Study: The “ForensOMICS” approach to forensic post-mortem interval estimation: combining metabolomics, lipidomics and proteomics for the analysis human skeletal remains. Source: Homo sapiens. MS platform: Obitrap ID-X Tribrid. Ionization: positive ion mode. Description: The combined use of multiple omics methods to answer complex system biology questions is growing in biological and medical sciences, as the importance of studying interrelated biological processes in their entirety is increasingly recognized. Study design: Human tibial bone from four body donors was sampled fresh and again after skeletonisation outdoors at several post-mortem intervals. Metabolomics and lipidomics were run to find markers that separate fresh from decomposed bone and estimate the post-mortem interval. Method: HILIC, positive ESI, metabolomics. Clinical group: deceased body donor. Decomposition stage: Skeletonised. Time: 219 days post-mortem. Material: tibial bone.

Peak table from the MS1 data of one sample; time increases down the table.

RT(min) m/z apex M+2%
4.28 558.916 5.3e4 -
4.28 422.383 5.2e4 -
4.28 909.620 5.2e4 -
4.28 600.381 5.0e4 -
4.28 672.408 4.9e4 -
4.28 866.598 4.8e4 -
4.28 946.652 4.7e4 -
4.28 430.264 4.6e4 -
4.28 885.547 4.6e4 -
4.28 199.143 4.4e4 -
4.28 849.514 4.4e4 -
4.28 385.378 4.3e4 -
4.28 133.075 4.3e4 -
4.28 688.482 4.2e4 -
4.28 445.789 4.1e4 -
4.28 152.081 4.0e4 -
4.28 180.101 3.6e4 -
4.28 527.434 3.5e4 -
4.28 232.143 3.3e4 -
4.28 994.748 3.3e4 -
4.28 364.341 3.1e4 -
4.28 888.610 3.1e4 -
4.29 114.102 1.3e5 -
4.32 126.102 1.3e5 -
4.32 139.086 8.8e4 -
4.32 209.138 3.3e4 -
4.33 115.086 1.1e5 -
4.33 165.102 6.2e4 -
4.33 519.041 5.7e4 -
4.33 197.091 4.3e4 -
4.33 190.097 4.2e4 -
4.33 143.117 3.2e4 -
4.34 214.118 1.3e5 -
4.34 511.828 4.5e4 -
4.34 525.041 3.5e4 -
4.34 661.486 3.2e4 -
4.34 272.171 3.1e4 -
4.34 906.696 2.9e4 -
4.35 128.106 5.7e4 -
4.35 489.815 4.6e4 -
4.35 393.209 4.0e4 -
4.36 543.338 3.6e4 -
4.37 173.461 1.6e5 -
4.38 240.170 5.1e4 -
4.39 118.122 1.4e5 -
4.39 598.084 1.2e5 -
4.39 160.086 1.0e5 -
4.39 538.344 8.5e4 -
4.39 640.736 5.5e4 -
4.39 136.075 5.4e4 -
4.39 153.102 5.2e4 -
4.39 370.735 4.8e4 -
4.39 613.093 4.5e4 -
4.39 749.537 4.4e4 -
4.39 967.661 4.3e4 -
4.39 228.231 3.5e4 -
4.39 626.395 3.4e4 -
4.39 558.916 3.4e4 -
4.39 240.180 2.9e4 -
4.40 252.108 9.9e4 -
4.41 418.058 1.8e5 -
4.41 621.769 1.3e5 -
4.41 660.984 1.2e5 -
4.41 420.055 8.6e4 -
4.41 240.041 6.1e4 -
4.41 258.169 5.9e4 -
4.41 237.035 5.7e4 -
4.41 644.456 5.4e4 -
4.41 237.133 5.1e4 -
4.41 665.795 5.0e4 -
4.41 196.144 4.7e4 -
4.41 195.112 3.9e4 -
4.41 528.906 3.6e4 -
4.41 130.163 3.6e4 -
4.41 379.248 3.4e4 -
4.41 125.070 3.3e4 -
4.41 148.075 3.3e4 -
4.41 173.078 3.2e4 -
4.41 354.284 2.9e4 -
4.42 238.042 1.5e5 -
4.42 296.043 1.2e5 -
4.43 222.084 7.3e4 -
4.43 298.040 7.3e4 -
4.43 279.231 4.0e4 -
4.43 156.113 3.5e4 -
4.43 587.364 3.3e4 -
4.44 482.020 4.2e4 -
4.44 192.159 4.0e4 -
4.45 910.120 4.0e4 -
4.45 627.434 3.7e4 -
4.45 298.185 3.6e4 -
4.45 140.081 3.1e4 -
4.45 277.190 3.0e4 -
4.46 126.066 5.7e4 -
4.46 128.081 3.7e4 -
4.46 859.101 3.3e4 -
4.46 658.474 3.2e4 -
4.46 727.524 3.0e4 -
4.48 721.504 1.7e5 -
4.48 524.372 9.5e4 -
4.48 924.639 6.7e4 -
4.48 968.163 3.9e4 -
4.48 909.619 3.5e4 -
4.48 658.508 3.5e4 -
4.48 578.745 3.4e4 -
4.48 518.315 3.3e4 -
4.48 509.459 3.1e4 -
4.48 888.611 3.0e4 -
4.48 525.041 2.9e4 -
4.48 240.180 2.9e4 -
4.49 145.075 7.3e4 -
4.51 109.076 1.7e5 -
4.52 134.071 4.4e4 -
4.53 146.092 1.5e5 -
4.53 192.076 4.8e4 -
4.53 445.789 4.4e4 -
4.53 331.001 3.1e4 -
4.53 688.483 2.9e4 -
4.54 203.138 6.1e4 -
4.54 121.076 4.6e4 -
4.55 174.148 4.2e4 -
4.56 179.103 7.5e4 -
4.56 302.195 6.5e4 -
4.56 181.144 4.7e4 -
4.56 340.161 3.4e4 -
4.57 219.112 6.4e4 -
4.57 187.143 3.2e4 -
4.57 186.221 3.0e4 -
4.57 279.158 2.9e4 -
4.59 523.668 9.1e4 -
4.59 114.102 6.8e4 -
4.59 143.117 4.6e4 -
4.59 524.002 4.2e4 -
4.59 249.122 3.9e4 -
4.59 788.476 3.6e4 -
4.59 130.163 3.6e4 -
4.59 946.650 3.4e4 -
4.59 700.424 3.3e4 -
4.59 189.122 3.0e4 -
4.59 180.112 3.0e4 -
4.59 771.551 2.9e4 -
4.61 578.745 3.7e4 -
4.62 118.122 9.0e4 -
4.62 582.369 6.7e4 -
4.62 642.109 4.2e4 -
4.62 967.661 3.4e4 -
4.62 556.403 3.4e4 -
4.63 185.128 6.0e4 -
4.63 144.113 5.4e4 -
4.63 666.129 5.0e4 -
4.63 946.150 4.6e4 -
4.63 225.123 3.0e4 -
4.63 595.587 3.0e4 -
4.66 119.060 1.1e5 -
4.66 328.232 7.8e4 -
4.66 145.133 6.4e4 -
4.66 437.235 4.8e4 -
4.66 284.177 4.4e4 -
4.66 240.180 4.3e4 -
4.66 558.916 4.2e4 -
4.66 968.162 4.0e4 -
4.66 372.258 4.0e4 -
4.66 744.451 4.0e4 -
4.66 950.722 4.0e4 -
4.66 229.154 3.7e4 -
4.66 907.561 3.5e4 -
4.66 223.143 3.1e4 -
4.67 210.123 4.2e4 -
4.68 127.097 1.4e5 -
4.68 181.096 5.6e4 -
4.68 138.091 5.6e4 -
4.68 134.117 3.8e4 -
4.68 196.125 3.7e4 -
4.68 641.776 3.7e4 -
4.68 644.457 3.5e4 -
4.68 414.321 3.5e4 -
4.68 656.785 3.2e4 -
4.68 151.086 3.1e4 -
4.69 141.102 9.4e4 -
4.69 261.130 7.1e4 -
4.69 540.445 6.0e4 -
4.69 779.046 3.9e4 -
4.69 453.415 3.7e4 -
4.70 534.051 1.6e5 -
4.70 165.102 1.5e5 -
4.70 728.586 1.5e5 -
4.70 814.574 1.4e5 -
4.70 772.612 1.4e5 -
4.70 920.685 1.4e5 -
4.70 581.701 1.3e5 -
4.70 876.658 1.2e5 -
4.70 797.997 1.2e5 -
4.70 526.430 1.2e5 -
4.70 753.971 1.2e5 -
4.70 305.156 1.1e5 -
4.70 483.877 1.0e5 -
4.70 800.558 8.7e4 -
4.70 740.462 8.5e4 -
4.70 371.227 8.4e4 -
4.70 408.368 8.0e4 -
4.70 865.594 7.2e4 -
4.70 732.459 7.1e4 -
4.70 841.521 6.9e4 -
4.70 908.061 6.4e4 -
4.70 637.113 6.2e4 -
4.70 569.067 5.6e4 -
4.70 932.135 5.6e4 -
4.70 519.375 5.5e4 -
4.70 892.538 5.3e4 -
4.70 583.742 5.2e4 -
4.70 597.045 5.2e4 -
4.70 749.538 4.9e4 -
4.70 580.929 4.8e4 -
4.70 537.534 4.8e4 -
4.70 380.336 4.7e4 -
4.70 392.748 4.4e4 -
4.70 430.264 4.3e4 -
4.70 710.494 4.1e4 -
4.70 466.409 4.1e4 -
4.70 130.163 4.1e4 -
4.70 680.804 4.0e4 -
4.70 885.548 3.9e4 -
4.70 701.558 3.8e4 -
4.70 628.193 3.8e4 -
4.70 227.175 3.7e4 -
4.70 439.381 3.7e4 -
4.70 657.532 3.7e4 -
4.70 820.508 3.5e4 -
4.70 370.735 3.3e4 -
4.70 173.078 2.9e4 -
4.70 862.670 2.9e4 -
4.71 832.633 1.1e5 -
4.71 332.330 7.4e4 -
4.71 924.638 4.3e4 -
4.71 393.209 4.3e4 -
4.71 180.101 4.1e4 -
4.71 600.381 3.5e4 -
4.71 655.078 3.5e4 -
4.71 906.696 3.4e4 -
4.71 553.485 3.2e4 -
4.71 688.482 3.1e4 -
4.72 611.051 1.1e5 -
4.72 788.477 3.9e4 -
4.72 355.160 3.5e4 -
4.73 170.092 3.8e4 -
4.73 196.144 3.2e4 -
4.74 705.512 3.3e4 -
4.74 225.134 2.9e4 -
4.75 125.070 4.3e4 -
4.76 173.459 1.9e5 -
4.76 612.424 8.6e4 -
4.76 173.128 8.5e4 -
4.76 155.117 6.7e4 -
4.76 225.095 6.2e4 -
4.76 525.042 5.1e4 -
4.76 182.128 4.8e4 -
4.76 197.128 4.7e4 -
4.76 180.112 4.4e4 -
4.76 866.597 4.2e4 -
4.76 293.121 4.0e4 -
4.76 600.466 3.9e4 -
4.76 501.381 3.8e4 -
4.76 401.763 3.8e4 -
4.76 385.378 3.7e4 -
4.78 158.963 2.9e4 -
4.80 194.128 7.9e4 -
4.80 578.745 4.0e4 -
4.80 423.776 3.5e4 -
4.80 644.457 3.3e4 -
4.80 142.097 3.2e4 -
4.80 558.916 3.2e4 -
4.80 439.382 2.9e4 -
4.81 240.170 5.9e4 -
4.81 113.090 4.3e4 -
4.81 484.379 2.9e4 -
4.83 173.459 1.4e5 -
4.83 946.151 4.6e4 -
4.83 580.929 3.6e4 -
4.83 331.001 2.9e4 -
4.84 166.072 1.2e5 -
4.84 607.762 1.1e5 -
4.84 160.086 8.3e4 -
4.84 842.022 7.9e4 -
4.84 888.109 7.4e4 -
4.84 567.694 6.6e4 -
4.84 611.720 5.6e4 -
4.84 492.376 5.5e4 -
4.84 479.642 5.4e4 -
4.84 474.290 5.3e4 -
4.84 230.105 5.1e4 -
4.84 655.078 4.9e4 -
4.84 684.427 4.9e4 -
4.84 527.434 4.4e4 -
4.84 600.430 4.4e4 -
4.84 134.071 4.3e4 -
4.84 881.114 3.9e4 -
4.84 121.039 3.7e4 -
4.84 864.534 3.6e4 -
4.84 342.212 3.4e4 -
4.84 227.175 3.2e4 -
4.84 124.897 3.1e4 -
4.84 152.070 3.0e4 -
4.84 658.476 3.0e4 -
4.84 525.453 3.0e4 -
4.84 329.181 5.2e4 -
4.85 138.066 7.6e4 -
4.86 126.895 3.0e4 -
4.88 155.129 9.6e4 -
4.89 173.461 1.5e5 -
4.89 626.396 3.4e4 -
4.90 169.097 3.4e4 -
4.90 980.590 3.3e4 -
4.90 179.063 2.9e4 -
4.91 250.999 3.1e4 -
4.92 153.113 1.5e5 -
4.92 183.112 1.5e5 -
4.92 178.122 6.5e4 -
4.92 598.418 5.8e4 -
4.92 665.794 5.3e4 -
4.92 277.190 3.4e4 -
4.92 509.459 3.3e4 -
4.92 700.425 3.0e4 -
4.93 524.707 7.5e4 -
4.95 800.057 1.9e5 -
4.95 753.971 1.6e5 -
4.95 682.997 1.6e5 -
4.95 602.441 1.6e5 -
4.95 616.958 1.4e5 -
4.95 567.360 1.3e5 -
4.95 139.086 1.3e5 -
4.95 858.600 1.2e5 -
4.95 242.116 1.2e5 -
4.95 722.508 1.0e5 -
4.95 153.102 1.0e5 -
4.95 568.476 9.5e4 -
4.95 389.102 9.2e4 -
4.95 282.228 8.3e4 -
4.95 773.615 7.8e4 -
4.95 141.102 7.5e4 -
4.95 104.107 6.9e4 -
4.95 222.019 6.9e4 -
4.95 582.369 6.8e4 -
4.95 174.123 6.7e4 -
4.95 641.537 6.7e4 -
4.95 624.955 6.7e4 -
4.95 519.375 6.3e4 -
4.95 600.466 5.4e4 -
4.95 994.749 4.7e4 -
4.95 564.070 4.6e4 -
4.95 924.638 4.6e4 -
4.95 188.102 4.4e4 -
4.95 655.077 4.4e4 -
4.95 600.381 4.2e4 -
4.95 415.253 4.1e4 -
4.95 437.235 3.9e4 -
4.95 534.719 3.7e4 -
4.95 886.049 3.7e4 -
4.95 466.409 3.6e4 -
4.95 771.550 3.5e4 -
4.95 372.259 3.3e4 -
4.95 518.315 3.2e4 -
4.95 613.506 3.2e4 -
4.95 701.558 3.2e4 -
4.95 528.906 3.2e4 -
4.95 491.308 2.9e4 -
4.96 287.162 4.7e4 -
4.96 572.157 4.1e4 -
4.96 172.152 3.1e4 -
4.99 568.398 1.3e5 -
4.99 154.122 8.3e4 -
4.99 640.401 5.8e4 -
4.99 578.368 5.4e4 -
4.99 910.122 5.3e4 -
4.99 519.041 4.8e4 -
4.99 842.524 4.6e4 -
4.99 580.929 4.4e4 -
4.99 154.133 3.8e4 -
4.99 908.555 3.7e4 -
4.99 157.097 3.5e4 -
4.99 627.100 3.5e4 -
4.99 788.476 3.5e4 -
4.99 221.128 3.3e4 -
4.99 401.763 3.3e4 -
4.99 392.748 3.2e4 -
5.00 249.122 6.3e4 -
5.00 474.289 3.5e4 -
5.00 644.456 3.2e4 -
5.01 597.749 1.1e5 -
5.01 129.102 6.7e4 -
5.01 163.086 6.7e4 -
5.01 844.584 5.6e4 -
5.01 556.403 5.0e4 -
5.01 169.133 4.2e4 -
5.01 744.450 3.9e4 -
5.01 484.379 3.7e4 -
5.01 746.526 3.6e4 -
5.01 196.144 3.0e4 -
5.01 143.117 2.9e4 -
5.02 543.338 4.1e4 -
5.02 967.661 3.6e4 -
